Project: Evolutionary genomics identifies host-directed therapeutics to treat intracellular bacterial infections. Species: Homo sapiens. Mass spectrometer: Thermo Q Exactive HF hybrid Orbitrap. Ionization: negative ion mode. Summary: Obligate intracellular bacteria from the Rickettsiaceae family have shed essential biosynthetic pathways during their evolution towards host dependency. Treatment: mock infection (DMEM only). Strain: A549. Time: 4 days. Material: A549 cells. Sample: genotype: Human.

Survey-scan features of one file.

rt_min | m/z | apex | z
5.24 | 86.9939 | 4.1e5 | -
5.24 | 564.3310 | 1.0e5 | 1
5.25 | 197.0067 | 4.8e5 | -
5.25 | 789.5770 | 9.9e4 | 1
5.26 | 90.9875 | 2.3e5 | -
5.26 | 105.0192 | 1.1e5 | -
5.27 | 464.3149 | 3.5e5 | 1
5.27 | 227.9368 | 2.1e5 | -
5.27 | 719.5355 | 1.1e5 | -
5.27 | 540.3313 | 7.3e5 | 1
5.27 | 255.0879 | 1.4e5 | -
5.27 | 582.3418 | 1.3e5 | 1
5.28 | 68.9957 | 3.5e5 | -
5.28 | 105.0193 | 1.4e5 | -
5.28 | 225.0436 | 1.2e5 | -
5.29 | 274.9497 | 4.5e5 | -
5.29 | 222.9102 | 2.2e5 | -
5.30 | 538.3154 | 1.1e6 | 1
5.30 | 212.8814 | 3.9e5 | -
5.30 | 264.9208 | 2.9e5 | -
5.30 | 214.8785 | 2.5e5 | -
5.30 | 231.0445 | 2.0e5 | -
5.30 | 580.3261 | 1.7e5 | 1
5.30 | 502.2945 | 1.4e5 | 1
5.30 | 462.2993 | 2.8e5 | 1
5.30 | 316.9601 | 2.1e5 | -
5.31 | 91.0198 | 2.4e5 | -
5.31 | 568.3625 | 1.0e6 | 1
5.31 | 610.3731 | 1.9e5 | 1
5.31 | 509.2886 | 1.2e5 | -
5.32 | 249.0773 | 1.2e5 | 2
5.32 | 274.1120 | 1.1e5 | -
5.33 | 248.0801 | 1.2e6 | 2
5.33 | 119.0349 | 1.6e5 | -
5.34 | 566.3467 | 1.0e6 | 1
5.34 | 497.1676 | 7.3e5 | 1
5.34 | 500.2787 | 4.2e5 | 1
5.34 | 615.4014 | 2.3e5 | 1
5.34 | 572.3846 | 1.1e5 | -
5.34 | 563.3618 | 1.0e5 | 1
5.35 | 608.3578 | 1.2e5 | -
5.37 | 512.2995 | 2.2e5 | 1
5.37 | 478.2942 | 3.8e5 | 1
5.37 | 277.0499 | 1.8e5 | -
5.37 | 554.3832 | 1.6e5 | 1
5.37 | 229.0485 | 1.4e5 | -
5.38 | 582.3419 | 3.1e5 | 1
5.39 | 277.1404 | 1.4e5 | -
5.40 | 530.3024 | 2.0e5 | -
5.41 | 552.3675 | 3.1e5 | 1
5.42 | 538.3154 | 7.7e5 | 1
5.42 | 241.0723 | 2.3e5 | 2
5.43 | 86.9945 | 1.8e5 | -
5.43 | 188.9880 | 1.7e5 | -
5.43 | 483.1519 | 1.6e5 | 1
5.44 | 330.9698 | 1.0e5 | -
5.46 | 225.0106 | 8.2e5 | 1
5.46 | 303.0269 | 4.2e5 | 1
5.46 | 143.0461 | 3.5e5 | -
5.46 | 288.9588 | 2.9e5 | 1
5.46 | 568.3626 | 2.8e5 | 1
5.46 | 314.9068 | 2.5e5 | -
5.46 | 111.0563 | 1.8e5 | -
5.46 | 257.0214 | 1.7e5 | -
5.46 | 313.8989 | 1.7e5 | -
5.46 | 316.9037 | 1.4e5 | -
5.46 | 299.0318 | 1.3e5 | -
5.46 | 246.9926 | 1.2e5 | -
5.46 | 516.3226 | 1.2e5 | -
5.46 | 315.8959 | 1.1e5 | -
5.46 | 329.9621 | 1.1e5 | -
5.46 | 61.9883 | 1.1e6 | -
5.46 | 252.0296 | 4.5e5 | 1
5.46 | 68.9957 | 3.6e5 | -
5.48 | 512.2996 | 3.8e5 | 1
5.48 | 573.3906 | 2.6e5 | 1
5.48 | 450.2629 | 1.9e5 | 1
5.48 | 278.9299 | 1.7e5 | -
5.50 | 151.0260 | 6.0e5 | -
5.50 | 61.9883 | 1.2e6 | -
5.51 | 136.8630 | 1.2e5 | -
5.51 | 199.8050 | 1.1e5 | -
5.52 | 480.3099 | 7.9e5 | 1
5.52 | 90.9885 | 2.2e5 | -
5.52 | 540.3311 | 7.9e5 | 1
5.54 | 478.2942 | 4.4e5 | 1
5.54 | 485.3381 | 2.7e5 | 1
5.54 | 341.0674 | 2.7e5 | 1
5.54 | 91.0202 | 2.3e5 | -
5.54 | 195.8108 | 1.9e5 | -
5.54 | 102.9487 | 1.5e5 | -
5.54 | 197.8079 | 2.1e5 | -
5.54 | 259.8162 | 9.9e4 | -
5.56 | 61.9883 | 1.0e6 | -
5.56 | 240.9108 | 1.1e5 | -
5.57 | 189.8580 | 5.1e5 | -
5.57 | 187.8610 | 8.9e5 | -
5.57 | 248.0801 | 7.9e5 | 2
5.57 | 164.8360 | 6.6e5 | -
5.57 | 497.1676 | 4.8e5 | 1
5.57 | 526.3517 | 2.9e5 | -
5.57 | 464.3149 | 1.4e5 | 1
5.57 | 170.9969 | 1.1e5 | -
5.59 | 257.8192 | 2.8e5 | -
5.60 | 255.8222 | 2.6e5 | -
5.60 | 158.8466 | 1.4e5 | -
5.60 | 61.9882 | 1.1e6 | -
5.60 | 452.2785 | 4.7e5 | -
5.60 | 152.0294 | 4.1e5 | -
5.60 | 296.9564 | 1.3e5 | -
5.61 | 214.0218 | 3.1e5 | 1
5.61 | 140.9860 | 2.3e5 | -
5.62 | 126.9049 | 8.1e5 | -
5.62 | 344.0670 | 1.6e5 | -
5.62 | 311.1401 | 1.2e5 | -
5.62 | 500.2785 | 1.0e5 | -
5.62 | 483.1518 | 1.3e5 | -
5.63 | 436.2834 | 6.0e5 | 1
5.63 | 265.0190 | 2.6e5 | -
5.63 | 61.9882 | 1.2e6 | -
5.63 | 424.1547 | 1.2e5 | 1
5.64 | 241.0722 | 1.8e5 | 2
5.64 | 170.8708 | 1.5e5 | -
5.64 | 180.8996 | 1.8e5 | -
5.65 | 438.2994 | 2.6e5 | 1
5.65 | 810.5298 | 1.1e5 | 1
5.67 | 277.1557 | 2.9e5 | 1
5.67 | 316.8981 | 1.1e5 | -
5.68 | 126.9049 | 7.6e5 | -
5.69 | 306.0266 | 2.4e5 | -
5.70 | 885.5506 | 7.0e5 | -
5.70 | 114.0559 | 3.9e5 | -
5.70 | 255.0294 | 3.6e5 | 1
5.70 | 385.0746 | 2.6e5 | 1
5.71 | 883.5351 | 3.1e5 | 1
5.71 | 252.0878 | 1.5e5 | -
5.71 | 228.0103 | 1.2e5 | -
5.72 | 104.0175 | 9.6e5 | 1
5.72 | 758.4987 | 1.7e5 | 1
5.73 | 480.3098 | 2.7e5 | 1
5.74 | 857.5195 | 1.9e5 | 1
5.74 | 104.0175 | 1.1e6 | -
5.74 | 732.4830 | 2.7e5 | -
5.74 | 810.5301 | 2.0e5 | 1
5.74 | 478.2941 | 1.3e5 | 1
5.75 | 859.5348 | 2.6e5 | 1
5.75 | 151.9845 | 1.0e6 | 1
5.75 | 213.8953 | 1.1e5 | -
5.76 | 733.4864 | 1.2e5 | 1
5.76 | 61.9882 | 1.1e6 | -
5.77 | 861.5498 | 2.0e5 | -
5.78 | 126.9049 | 7.5e5 | -
5.79 | 788.5453 | 5.5e5 | 1
5.79 | 786.5299 | 4.1e5 | 1
5.79 | 452.2785 | 1.5e5 | 1
5.79 | 160.0615 | 1.1e6 | -
5.79 | 311.1402 | 1.4e5 | 1
5.81 | 61.9882 | 7.9e5 | -
5.81 | 883.5353 | 2.1e5 | -
5.81 | 173.9261 | 1.4e5 | -
5.82 | 885.5507 | 9.4e5 | 1
5.82 | 760.5142 | 7.6e5 | 1
5.82 | 884.5388 | 1.1e5 | -
5.83 | 887.5656 | 8.1e5 | 1
5.83 | 61.9882 | 8.6e5 | -
5.83 | 126.9049 | 7.3e5 | -
5.84 | 859.5349 | 3.6e5 | 1
5.84 | 732.4830 | 2.8e5 | 1
5.84 | 857.5193 | 1.6e5 | 1
5.85 | 300.0774 | 1.7e5 | 1
5.87 | 861.5503 | 3.7e5 | 1
5.89 | 833.5197 | 2.9e5 | 1
5.90 | 835.5340 | 1.7e5 | 1
5.90 | 259.8162 | 1.2e5 | -
5.91 | 90.9879 | 2.3e5 | -
5.91 | 126.8809 | 1.2e5 | -
5.91 | 257.8193 | 3.5e5 | -
5.91 | 255.8222 | 3.3e5 | -
5.91 | 197.8079 | 1.8e5 | -
5.91 | 195.8108 | 1.3e5 | -
5.93 | 847.4753 | 1.3e5 | 1
5.95 | 126.8809 | 1.6e5 | -
5.96 | 61.9883 | 1.1e6 | -
5.96 | 273.1457 | 1.5e5 | 1
5.98 | 187.8610 | 1.2e6 | -
6.00 | 173.0455 | 2.9e5 | 1
6.00 | 126.8809 | 1.7e5 | -
6.00 | 116.9285 | 4.8e5 | -
6.00 | 191.8551 | 1.2e5 | -
6.00 | 126.9050 | 6.9e5 | -
6.00 | 94.9808 | 1.7e5 | -
6.00 | 315.8334 | 1.1e5 | -
6.03 | 316.1666 | 1.3e5 | 1
6.04 | 126.9050 | 6.6e5 | -
6.04 | 148.0073 | 2.3e5 | -
6.05 | 279.1481 | 2.3e5 | 1
6.05 | 343.0963 | 1.2e5 | 1
6.06 | 164.0387 | 2.3e5 | -
6.06 | 311.1590 | 1.4e5 | -
6.11 | 189.8580 | 7.5e5 | -
6.11 | 141.8679 | 1.3e5 | -
6.12 | 92.9280 | 1.2e5 | -
6.12 | 300.0774 | 1.1e5 | -
6.12 | 240.9109 | 1.7e5 | -
6.12 | 166.8331 | 1.3e5 | -
6.13 | 61.9882 | 1.2e6 | -
6.13 | 180.8996 | 3.6e5 | -
6.13 | 158.8467 | 2.4e5 | -
6.13 | 263.1401 | 1.8e5 | -
6.13 | 386.8413 | 1.2e5 | 1
6.13 | 161.8424 | 1.0e5 | -
6.14 | 140.9860 | 3.0e5 | -
6.14 | 258.9159 | 1.5e5 | -
6.14 | 136.9097 | 1.5e5 | -
6.15 | 68.9957 | 2.3e5 | -
6.15 | 126.8809 | 1.8e5 | -
6.16 | 146.9659 | 1.5e5 | -
6.16 | 182.8965 | 1.3e5 | -
6.16 | 173.0040 | 1.4e5 | -
6.17 | 170.8708 | 3.3e5 | -
6.17 | 172.8678 | 2.3e5 | -
6.17 | 102.9568 | 1.4e5 | -
6.17 | 128.8780 | 1.2e5 | -
6.18 | 187.9418 | 1.8e5 | -
6.19 | 277.1557 | 9.1e5 | 1
6.19 | 126.9049 | 6.5e5 | -
6.19 | 512.2727 | 3.1e5 | 1
6.19 | 165.0224 | 2.6e5 | -
6.19 | 351.1439 | 1.7e5 | 1
6.19 | 316.1666 | 1.7e5 | 1
6.19 | 128.9595 | 1.2e5 | -
6.19 | 207.0097 | 1.1e5 | -
6.20 | 171.0330 | 1.5e5 | -
6.21 | 227.0673 | 2.5e5 | -
6.22 | 183.0774 | 1.2e5 | -
6.23 | 90.9885 | 1.7e5 | -
6.23 | 126.9049 | 6.6e5 | -
6.23 | 449.1428 | 4.0e5 | 1
6.23 | 439.1140 | 2.7e5 | 1
6.23 | 403.1372 | 2.0e5 | 1
6.26 | 129.9943 | 1.2e5 | -
6.27 | 91.0200 | 2.3e5 | -
6.27 | 536.1578 | 1.5e5 | -
6.27 | 557.1365 | 1.5e5 | 1
6.27 | 61.9882 | 8.5e5 | -
6.27 | 252.0384 | 1.1e5 | -
6.27 | 351.0352 | 1.0e5 | -
6.27 | 402.9749 | 9.9e4 | 1
6.27 | 413.0039 | 3.4e5 | 1
6.27 | 135.0310 | 1.8e5 | -
6.27 | 227.0167 | 1.4e5 | -
6.27 | 225.0196 | 1.3e5 | -
6.27 | 66.7688 | 1.0e5 | -
6.28 | 330.0693 | 7.2e5 | 1
6.28 | 535.1546 | 6.7e5 | -
6.28 | 335.0611 | 4.6e5 | -
6.28 | 256.0988 | 2.4e5 | -
6.28 | 571.1314 | 2.1e5 | -
6.28 | 381.0665 | 2.1e5 | 1
6.28 | 325.0321 | 1.4e5 | -
6.29 | 365.0505 | 1.4e5 | -
6.31 | 348.1929 | 1.1e5 | -
6.33 | 116.9284 | 3.5e5 | -
6.33 | 261.1278 | 1.5e5 | -
6.33 | 61.9882 | 1.0e6 | -
6.33 | 170.9968 | 5.4e5 | -
6.33 | 262.1297 | 1.3e5 | 1
6.34 | 140.9860 | 2.9e5 | -
6.35 | 499.1257 | 3.0e5 | 1
6.36 | 580.3627 | 1.0e5 | 1
6.37 | 538.3155 | 1.5e5 | 1
6.37 | 546.2841 | 1.3e5 | 1
6.37 | 578.3467 | 1.2e5 | 1
6.37 | 61.9882 | 1.2e6 | -
6.37 | 187.8610 | 8.1e5 | -
6.37 | 189.8580 | 5.3e5 | -
6.37 | 126.8809 | 1.2e5 | -
6.37 | 191.8551 | 1.0e5 | -
6.39 | 544.2679 | 1.9e5 | 1
6.39 | 121.0294 | 5.6e5 | 1
6.39 | 290.8921 | 3.2e5 | 1
6.39 | 158.8466 | 2.2e5 | -
6.39 | 295.1121 | 1.3e5 | -
6.39 | 233.0068 | 1.1e5 | -
6.40 | 255.8222 | 4.5e5 | -
6.40 | 649.3365 | 2.9e5 | 1
6.40 | 315.8334 | 1.2e5 | -
6.41 | 550.3155 | 1.6e5 | 1
6.41 | 257.8192 | 4.1e5 | -
6.42 | 520.2683 | 2.6e5 | 1
6.42 | 90.9872 | 2.3e5 | -
6.42 | 259.8161 | 1.3e5 | -
6.42 | 712.4369 | 1.2e5 | 1
6.43 | 647.3208 | 1.4e5 | 1
6.43 | 635.3208 | 2.4e5 | 1
6.43 | 91.0051 | 1.8e5 | -
6.43 | 645.3053 | 1.3e5 | 1
6.44 | 232.9312 | 2.1e5 | -
6.44 | 69.0348 | 1.6e5 | -
6.44 | 69.0361 | 9.9e4 | -
6.45 | 624.2251 | 1.2e5 | -
6.45 | 237.0647 | 9.4e5 | 1
6.45 | 264.0837 | 7.7e5 | 1
6.45 | 285.0004 | 2.1e5 | -
6.45 | 294.0403 | 1.8e5 | -
6.46 | 267.0212 | 4.0e5 | 1
6.46 | 510.3198 | 2.1e5 | 1
6.46 | 315.0810 | 2.1e5 | 1
6.46 | 289.0864 | 1.6e5 | -
6.46 | 317.0066 | 1.4e5 | -
6.46 | 153.0668 | 1.4e5 | -
6.46 | 433.1396 | 1.1e5 | -
6.47 | 197.0567 | 7.1e5 | 1
6.47 | 187.9417 | 2.1e5 | -
6.47 | 123.0563 | 1.6e5 | -
6.47 | 302.9910 | 1.4e5 | -
6.47 | 607.2894 | 2.7e5 | 1
6.47 | 510.2845 | 1.2e5 | -
6.48 | 299.0318 | 3.5e5 | 1
6.49 | 150.0420 | 9.1e5 | 1
6.49 | 330.9694 | 2.2e5 | 1
6.49 | 289.0030 | 1.5e5 | -
6.49 | 320.9405 | 1.2e5 | -
6.50 | 595.2893 | 7.7e5 | 1
6.50 | 255.8222 | 6.8e5 | -
6.50 | 259.8161 | 2.4e5 | -
6.50 | 197.8079 | 1.6e5 | -
6.50 | 161.8424 | 1.1e5 | -
6.50 | 187.8609 | 9.6e5 | -
6.50 | 257.8192 | 7.5e5 | -
6.50 | 189.8580 | 5.7e5 | -
6.50 | 625.3367 | 2.0e5 | 1
6.50 | 166.8331 | 1.7e5 | -
6.50 | 172.8677 | 1.2e5 | -
6.50 | 195.8108 | 1.1e5 | -
6.50 | 163.8394 | 1.1e5 | -
6.50 | 126.8810 | 1.0e5 | -
6.51 | 593.2737 | 4.5e5 | 1
6.51 | 261.0551 | 1.2e5 | -
6.53 | 667.3084 | 1.6e5 | 1
6.54 | 66.5921 | 3.2e5 | -
6.54 | 66.5933 | 1.9e5 | -
6.54 | 149.8302 | 1.2e5 | -
6.54 | 699.2453 | 1.1e5 | 1
6.54 | 299.0164 | 1.1e5 | -
6.55 | 61.9882 | 1.1e6 | -
6.55 | 144.0301 | 1.4e5 | -
6.56 | 165.0224 | 2.2e5 | -
6.56 | 187.8609 | 7.6e5 | -
6.56 | 569.2736 | 4.9e5 | 1
6.56 | 585.3051 | 1.4e5 | 1
6.56 | 302.1511 | 1.1e5 | -
6.56 | 258.9158 | 1.0e5 | -
6.57 | 583.3257 | 1.0e5 | -
6.59 | 190.0179 | 2.2e5 | -
6.60 | 263.1401 | 1.1e6 | 1
6.60 | 299.1166 | 1.3e5 | 1
6.60 | 261.1278 | 3.4e5 | 1
6.61 | 132.8678 | 8.5e5 | -
6.61 | 187.8609 | 8.1e5 | -
6.61 | 134.8651 | 6.6e5 | -
6.61 | 170.8707 | 4.2e5 | -
6.61 | 180.8995 | 2.9e5 | -
6.61 | 172.8677 | 2.7e5 | -
6.61 | 136.8630 | 2.5e5 | -
6.61 | 126.8809 | 2.1e5 | -
6.61 | 128.8780 | 1.2e5 | -
6.61 | 136.9097 | 1.1e5 | -
6.62 | 92.9279 | 1.2e6 | -
6.62 | 126.9049 | 6.6e5 | -
6.62 | 261.8923 | 3.8e5 | -
6.62 | 215.8683 | 3.1e5 | -
6.62 | 179.8404 | 2.9e5 | -
6.62 | 181.8374 | 2.7e5 | -
6.62 | 154.9281 | 2.5e5 | -
6.62 | 301.8628 | 2.0e5 | -
6.62 | 217.8655 | 1.3e5 | -
6.63 | 166.8328 | 7.2e5 | 1
6.63 | 209.8337 | 6.9e5 | -
6.63 | 297.8690 | 6.9e5 | 1
6.63 | 327.1350 | 5.2e5 | 1
6.63 | 196.8113 | 5.0e5 | -
6.63 | 265.1324 | 4.0e5 | 1
6.63 | 363.1117 | 3.9e5 | 1
6.63 | 311.1184 | 2.9e5 | -
6.63 | 263.8894 | 2.6e5 | -
6.63 | 125.8729 | 2.0e5 | -
6.63 | 152.8836 | 1.9e5 | -
6.63 | 150.8865 | 1.8e5 | -
6.63 | 203.7989 | 1.8e5 | -
6.63 | 108.9019 | 1.4e5 | -
6.63 | 285.0317 | 1.2e5 | -
6.63 | 161.8499 | 1.2e5 | -
6.63 | 119.9468 | 1.2e5 | -
6.63 | 203.8442 | 1.2e5 | -
6.63 | 127.8701 | 1.2e5 | -
6.63 | 163.8468 | 1.2e5 | -
6.64 | 161.8424 | 8.7e5 | -
6.64 | 198.8082 | 6.2e5 | -
6.64 | 253.8268 | 6.0e5 | -
